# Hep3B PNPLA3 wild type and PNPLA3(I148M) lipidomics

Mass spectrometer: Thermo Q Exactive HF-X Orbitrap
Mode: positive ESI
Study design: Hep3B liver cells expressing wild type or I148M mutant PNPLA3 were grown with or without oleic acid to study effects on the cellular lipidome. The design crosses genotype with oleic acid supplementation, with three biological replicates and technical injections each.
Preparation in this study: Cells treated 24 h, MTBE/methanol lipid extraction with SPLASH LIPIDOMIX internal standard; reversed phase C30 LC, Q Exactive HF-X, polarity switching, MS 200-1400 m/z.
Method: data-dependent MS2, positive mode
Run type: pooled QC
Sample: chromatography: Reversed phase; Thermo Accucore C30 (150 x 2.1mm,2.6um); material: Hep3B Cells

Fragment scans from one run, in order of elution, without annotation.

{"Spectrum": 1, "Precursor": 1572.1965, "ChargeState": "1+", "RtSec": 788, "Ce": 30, "peak_list": [[184.0732, 100], [185.0770, 6], [302.7812, 4]]}

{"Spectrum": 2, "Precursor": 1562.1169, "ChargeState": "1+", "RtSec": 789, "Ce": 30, "peak_list": [[109.1014, 15], [117.0698, 7], [119.0856, 15], [121.1011, 8], [123.1168, 11], [131.0855, 15], [133.1011, 13], [145.1004, 7], [147.1165, 7], [159.1169, 7], [184.0731, 50], [203.1796, 12], [267.2678, 13], [302.7971, 15], [331.2845, 6], [341.3045, 89], [342.3078, 26], [387.2894, 8], [395.3150, 8], [567.7766, 6], [627.5341, 44], [628.5372, 50], [653.5490, 100], [654.5531, 98], [684.7646, 5], [702.4169, 5], [702.4774, 5], [1410.9766, 6]]}

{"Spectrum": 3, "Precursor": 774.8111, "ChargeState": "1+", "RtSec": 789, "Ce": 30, "peak_list": [[86.0969, 5], [184.0731, 100]]}

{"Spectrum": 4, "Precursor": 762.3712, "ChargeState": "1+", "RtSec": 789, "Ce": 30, "peak_list": [[86.0969, 4], [184.0732, 100], [185.0766, 25], [186.0775, 9]]}

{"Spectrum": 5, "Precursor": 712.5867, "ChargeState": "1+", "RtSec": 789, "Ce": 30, "peak_list": [[84.8944, 23], [273.0961, 26], [302.7898, 100], [374.8552, 29]]}

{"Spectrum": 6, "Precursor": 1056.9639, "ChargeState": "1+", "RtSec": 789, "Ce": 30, "peak_list": [[74.0970, 100], [214.0932, 9], [302.7869, 20], [302.8055, 11], [362.1880, 10], [381.0065, 8], [384.3257, 41], [401.3514, 20], [404.0360, 10], [520.7441, 9], [711.6188, 10], [721.0807, 11]]}

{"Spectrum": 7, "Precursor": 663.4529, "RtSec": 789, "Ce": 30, "peak_list": [[51.0341, 13], [55.9100, 11], [73.0574, 13], [91.0149, 12], [100.1123, 19], [102.0762, 12], [192.8393, 12], [270.8473, 13], [289.8114, 14], [295.7320, 15], [302.7984, 41], [333.1272, 13], [338.0107, 14], [338.2084, 12], [351.1051, 14], [381.3828, 100], [439.2029, 31], [495.2664, 92], [514.5705, 14]]}

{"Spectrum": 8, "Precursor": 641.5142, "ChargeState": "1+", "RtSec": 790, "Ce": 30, "peak_list": [[60.9783, 24], [95.0857, 34], [164.9429, 26], [208.1243, 33], [266.2979, 26], [269.9971, 26], [282.7200, 30], [293.2259, 66], [302.7891, 100], [311.2363, 79], [313.2735, 99], [558.1915, 29]]}

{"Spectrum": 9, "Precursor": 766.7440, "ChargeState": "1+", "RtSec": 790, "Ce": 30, "peak_list": [[84.8868, 23], [111.0920, 25], [113.8772, 24], [120.9660, 45], [130.8566, 22], [177.1510, 25], [184.0727, 27], [189.8356, 22], [302.7920, 100], [307.0089, 26], [321.1478, 23], [339.8194, 27], [561.9348, 26], [655.1875, 30]]}

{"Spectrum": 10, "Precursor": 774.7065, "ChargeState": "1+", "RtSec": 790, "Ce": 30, "peak_list": [[184.0731, 100]]}

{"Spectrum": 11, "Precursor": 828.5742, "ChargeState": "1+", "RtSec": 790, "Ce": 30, "peak_list": [[71.9993, 21], [78.0041, 27], [95.0862, 26], [153.8786, 21], [207.1972, 24], [250.0015, 22], [261.1569, 24], [302.7964, 100], [517.3180, 27], [550.9807, 27], [654.0267, 23], [702.7151, 33]]}

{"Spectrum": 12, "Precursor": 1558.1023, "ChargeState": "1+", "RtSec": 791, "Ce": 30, "peak_list": [[109.8753, 11], [143.4825, 13], [166.1113, 12], [184.0733, 100], [185.0766, 16], [203.1797, 27], [246.0406, 11], [302.7929, 57], [339.7935, 11], [341.3048, 80], [342.3086, 20], [374.6049, 11], [452.7439, 11], [599.5052, 14], [627.5328, 61], [628.5372, 41], [701.3542, 20], [1006.3367, 15], [1197.1725, 15]]}
